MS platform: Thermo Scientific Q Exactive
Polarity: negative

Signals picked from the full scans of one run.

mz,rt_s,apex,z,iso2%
328.484,454,1.6e6,-,-
355.984,454,1.5e6,-,-
250.976,454,1.1e6,-,-
246.982,454,1.0e6,-,-
409.986,454,9.9e5,-,-
331.480,454,9.7e5,-,-
299.985,454,8.3e5,-,-
498.990,454,6.7e5,-,-
72.943,456,5.1e6,-,-
197.973,456,4.0e6,-,-
123.949,456,1.9e6,-,-
108.920,456,1.1e6,-,-
101.024,460,1.7e6,1,-
103.040,460,1.2e6,1,-
73.029,463,1.1e6,-,-
92.928,464,1.2e6,-,-
218.093,464,5.3e5,1,-
279.038,466,2.2e6,1,31
132.868,466,1.5e6,-,-
94.925,466,7.9e5,-,-
330.918,466,5.6e5,1,39
219.037,467,1.2e7,-,-
221.034,467,4.0e6,-,-
134.894,467,3.3e6,-,-
134.047,467,2.6e6,1,-
234.048,467,2.2e6,-,-
136.891,467,1.1e6,-,-
190.037,467,1.0e6,1,3
183.060,467,1.0e6,-,-
205.049,467,8.6e5,-,-
155.911,467,8.5e5,1,86
236.045,467,7.1e5,-,-
195.088,467,6.3e5,1,4
173.004,467,5.6e5,-,-
125.899,469,5.2e6,-,-
116.934,469,1.9e6,1,-
182.930,469,1.5e6,1,46
218.033,469,1.0e6,-,-
118.041,469,9.1e5,-,-
136.051,469,8.1e5,-,-
168.066,470,1.7e6,1,-
114.936,473,4.3e6,1,-
209.949,473,1.4e6,1,13
126.905,476,2.0e6,-,-
142.051,476,1.4e6,1,-
169.834,476,1.3e6,-,-
167.836,476,1.1e6,-,-
98.061,476,5.7e5,1,-
208.934,482,1.2e6,-,-
246.056,482,7.4e5,-,-
179.038,484,6.4e5,-,-
157.036,487,7.6e5,1,-
205.098,496,1.4e6,1,-
171.114,521,2.4e6,1,-
89.024,522,7.7e6,1,1
144.103,522,5.6e5,1,-
103.040,525,1.4e7,1,1
171.113,537,1.4e6,1,-
83.025,538,6.5e5,-,-
203.082,541,2.8e7,1,1
116.050,541,8.4e5,1,-
261.041,541,6.1e5,1,30
126.905,544,1.8e6,-,-
116.928,544,8.9e5,-,-
164.071,545,2.5e8,1,-
147.045,545,9.5e6,1,-
246.074,545,1.4e6,1,-
260.059,545,1.2e6,1,3
329.150,545,8.4e5,1,6
165.068,545,7.6e5,1,14
114.936,547,3.1e6,-,-
127.897,547,1.3e6,-,-
212.834,547,8.4e5,-,-
351.132,547,6.8e5,1,-
123.902,548,9.0e6,-,-
126.905,548,1.7e6,-,-
322.060,548,5.4e5,-,-
222.030,548,5.2e5,1,40
147.946,550,5.4e5,-,-
125.900,554,5.6e6,-,-
124.984,555,5.0e5,-,-
88.040,561,6.2e5,-,-
281.098,564,7.0e6,1,-
437.213,564,5.8e6,1,2
254.080,564,4.0e6,1,33
218.205,565,8.4e5,1,-
130.134,568,2.6e6,-,-
130.134,571,7.1e6,1,-
119.017,574,2.6e6,-,-
94.980,574,2.6e6,-,-
212.090,574,2.1e6,1,-
261.181,574,1.4e6,1,-
283.163,574,1.4e6,1,-
134.864,574,1.2e6,-,-
357.109,574,1.1e6,1,-
167.836,574,5.1e5,-,-
322.076,574,5.1e5,-,-
130.087,575,5.3e8,1,-
218.103,575,9.0e7,1,1
226.075,575,2.1e6,1,4
